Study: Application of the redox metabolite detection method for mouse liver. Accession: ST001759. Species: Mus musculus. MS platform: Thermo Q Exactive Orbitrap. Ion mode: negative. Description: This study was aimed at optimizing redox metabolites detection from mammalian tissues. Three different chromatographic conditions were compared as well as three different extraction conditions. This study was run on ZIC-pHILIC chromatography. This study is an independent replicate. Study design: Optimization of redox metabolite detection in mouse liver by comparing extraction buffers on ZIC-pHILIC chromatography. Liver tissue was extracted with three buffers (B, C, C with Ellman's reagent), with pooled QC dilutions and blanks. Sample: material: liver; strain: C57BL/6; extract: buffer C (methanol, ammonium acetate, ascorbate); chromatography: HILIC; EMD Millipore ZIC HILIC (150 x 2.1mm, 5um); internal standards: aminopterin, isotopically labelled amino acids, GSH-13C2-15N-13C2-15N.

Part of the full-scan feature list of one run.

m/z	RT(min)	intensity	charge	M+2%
232.925	9.69	3.4e4	-	-
453.102	9.69	3.2e4	-	-
123.009	9.69	3.0e4	-	-
513.059	9.69	2.9e4	-	-
425.026	9.69	2.9e4	-	-
131.071	9.69	2.9e4	-	-
331.046	9.69	2.6e4	-	-
390.982	9.69	2.5e4	-	-
122.968	9.69	2.3e4	-	-
887.135	9.69	2.3e4	-	-
565.097	9.69	2.2e4	-	-
249.170	9.69	2.1e4	-	-
269.212	9.69	2.1e4	-	-
315.081	9.71	1.5e5	1	-
152.060	9.71	1.0e5	-	-
208.020	9.71	7.1e4	-	-
337.063	9.71	5.5e4	-	-
294.994	9.71	4.7e4	-	-
122.033	9.71	4.0e4	-	-
302.003	9.71	3.9e4	-	-
150.034	9.71	3.1e4	-	-
243.027	9.71	2.9e4	-	-
511.125	9.71	2.8e4	-	-
186.026	9.71	2.6e4	-	-
146.018	9.71	2.5e4	-	-
227.129	9.71	2.4e4	-	-
332.062	9.71	2.2e4	-	-
692.043	9.71	2.1e4	-	-
279.537	9.73	6.6e4	-	-
254.015	9.73	2.9e4	-	-
129.039	9.74	8.6e4	-	-
468.130	9.74	7.5e4	-	-
236.031	9.74	5.5e4	-	-
262.093	9.74	5.4e4	-	-
146.051	9.74	4.5e4	-	-
294.051	9.74	4.4e4	-	-
320.063	9.74	4.3e4	-	-
383.084	9.74	4.3e4	-	-
146.054	9.74	3.7e4	-	-
488.163	9.74	3.6e4	-	-
116.035	9.74	3.2e4	-	-
93.019	9.74	3.1e4	-	-
156.943	9.74	2.9e4	-	-
338.073	9.74	2.7e4	-	-
157.051	9.74	2.4e4	-	-
423.030	9.76	7.4e4	-	-
340.042	9.76	7.0e4	-	-
301.066	9.76	4.1e4	-	-
307.115	9.76	3.9e4	-	-
329.112	9.76	3.6e4	-	-
489.143	9.76	3.4e4	-	-
166.044	9.76	3.2e4	-	-
137.967	9.76	2.9e4	-	-
213.017	9.76	2.6e4	-	-
247.094	9.78	1.7e5	-	-
351.094	9.78	6.4e4	-	-
397.116	9.78	3.0e4	-	-
156.030	9.79	2.0e5	-	-
478.091	9.79	1.8e5	1	-
580.048	9.79	1.4e5	1	-
137.041	9.79	7.7e4	-	-
112.040	9.79	5.4e4	-	-
318.060	9.79	4.9e4	-	-
279.030	9.79	3.9e4	-	-
154.028	9.79	3.1e4	-	-
260.518	9.79	3.0e4	-	-
118.952	9.79	2.9e4	-	-
500.073	9.79	2.5e4	-	-
125.900	9.79	2.4e4	-	-
504.077	9.79	2.3e4	-	-
390.081	9.81	5.9e4	-	-
498.043	9.81	1.6e5	-	-
96.977	9.81	1.0e5	-	-
741.134	9.81	6.3e4	-	-
154.012	9.81	5.8e4	-	-
468.033	9.81	4.5e4	-	-
763.118	9.81	4.3e4	-	-
362.989	9.81	3.4e4	-	-
164.072	9.81	2.4e4	-	-
133.066	9.81	2.3e4	-	-
272.054	9.81	2.2e4	-	-
265.164	9.81	2.2e4	-	-
449.107	9.81	2.1e4	-	-
386.063	9.83	9.8e4	1	-
152.012	9.84	1.1e5	-	-
248.518	9.84	8.1e4	-	-
168.043	9.84	7.0e4	-	-
913.150	9.84	3.5e4	-	-
148.044	9.84	3.1e4	-	-
221.182	9.84	2.6e4	-	-
180.952	9.84	2.5e4	-	-
280.036	9.86	5.5e4	-	-
376.055	9.86	4.9e4	-	-
122.985	9.86	1.9e5	-	-
560.070	9.86	1.7e5	-	-
304.044	9.86	1.2e5	-	-
174.089	9.86	1.1e5	-	-
133.034	9.86	8.3e4	-	-
218.031	9.86	6.8e4	-	-
752.066	9.86	6.0e4	-	-
343.092	9.86	5.5e4	-	-
116.983	9.86	3.7e4	-	-
537.139	9.86	3.0e4	-	-
167.035	9.86	2.9e4	-	-
499.046	9.86	2.2e4	-	-
439.086	9.86	2.1e4	-	-
326.026	9.88	5.3e4	-	-
317.028	9.88	2.6e4	-	-
170.996	9.89	1.2e5	-	-
548.068	9.89	7.1e4	-	-
95.962	9.89	6.1e4	-	-
272.955	9.89	6.0e4	-	-
367.065	9.89	5.8e4	-	-
172.143	9.89	4.8e4	-	-
250.145	9.89	4.5e4	-	-
221.067	9.89	4.5e4	-	-
145.124	9.89	3.9e4	-	-
709.156	9.89	3.9e4	-	-
93.001	9.89	3.7e4	-	-
261.002	9.89	3.1e4	-	-
298.047	9.89	2.9e4	-	-
326.961	9.89	2.8e4	-	-
153.092	9.89	2.8e4	-	-
286.094	9.89	2.6e4	-	-
277.145	9.89	2.4e4	-	-
246.063	9.89	2.4e4	-	-
380.978	9.89	2.3e4	-	-
374.086	9.89	2.3e4	-	-
397.131	9.91	6.0e4	1	-
131.083	9.91	1.3e5	-	-
183.062	9.91	7.9e4	-	-
250.973	9.91	6.0e4	-	-
274.980	9.91	4.8e4	-	-
301.053	9.91	4.1e4	-	-
226.049	9.91	3.6e4	-	-
107.050	9.91	3.2e4	-	-
97.030	9.91	2.9e4	-	-
561.073	9.91	2.6e4	-	-
403.990	9.91	2.4e4	-	-
546.099	9.93	2.1e4	-	-
515.034	9.94	1.5e5	-	-
698.104	9.94	1.1e5	1	-
709.033	9.94	6.3e4	-	-
720.086	9.94	5.2e4	-	-
208.962	9.94	4.5e4	-	-
166.041	9.94	3.0e4	-	-
223.077	9.94	2.3e4	-	-
179.989	9.94	2.2e4	-	-
197.155	9.94	2.1e4	-	-
304.115	9.96	1.4e5	1	-
366.966	9.96	1.2e5	-	-
472.063	9.96	1.1e5	-	-
331.126	9.96	9.0e4	-	-
412.079	9.96	3.6e4	-	-
375.038	9.96	1.8e5	1	-
371.020	9.96	1.7e5	-	-
393.049	9.96	1.1e5	1	-
212.963	9.96	1.0e5	-	-
351.006	9.96	1.0e5	-	-
395.064	9.96	9.5e4	1	-
152.996	9.96	8.9e4	-	-
513.123	9.96	8.5e4	-	-
384.977	9.96	8.1e4	-	-
413.075	9.96	6.8e4	1	-
538.979	9.96	6.6e4	-	-
155.108	9.96	6.5e4	-	-
423.010	9.96	6.4e4	-	-
210.986	9.96	5.4e4	-	-
374.042	9.96	5.4e4	-	-
286.060	9.96	5.1e4	-	-
224.083	9.96	4.6e4	-	-
370.023	9.96	4.6e4	-	-
123.009	9.96	4.5e4	-	-
518.070	9.96	3.9e4	-	-
411.060	9.96	3.9e4	-	-
127.999	9.96	3.9e4	-	-
296.021	9.96	3.5e4	-	-
511.214	9.96	3.4e4	-	-
136.033	9.96	3.3e4	-	-
483.183	9.96	3.3e4	-	-
116.080	9.96	3.3e4	-	-
256.970	9.96	3.1e4	-	-
307.115	9.96	3.1e4	-	-
387.015	9.96	2.9e4	-	-
135.051	9.96	2.7e4	-	-
392.052	9.96	2.7e4	-	-
584.093	9.96	2.5e4	-	-
892.100	9.96	2.3e4	-	-
394.068	9.96	2.3e4	-	-
552.984	9.96	2.2e4	-	-
465.193	9.96	2.1e4	-	-
226.964	9.98	1.0e5	-	-
389.030	9.98	6.7e4	-	-
303.049	9.98	4.7e4	-	-
437.162	9.98	3.5e4	-	-
309.174	9.98	2.6e4	-	-
425.038	9.99	1.2e5	-	-
598.037	9.99	1.2e5	1	-
595.022	9.99	7.1e4	-	-
232.925	9.99	5.5e4	-	-
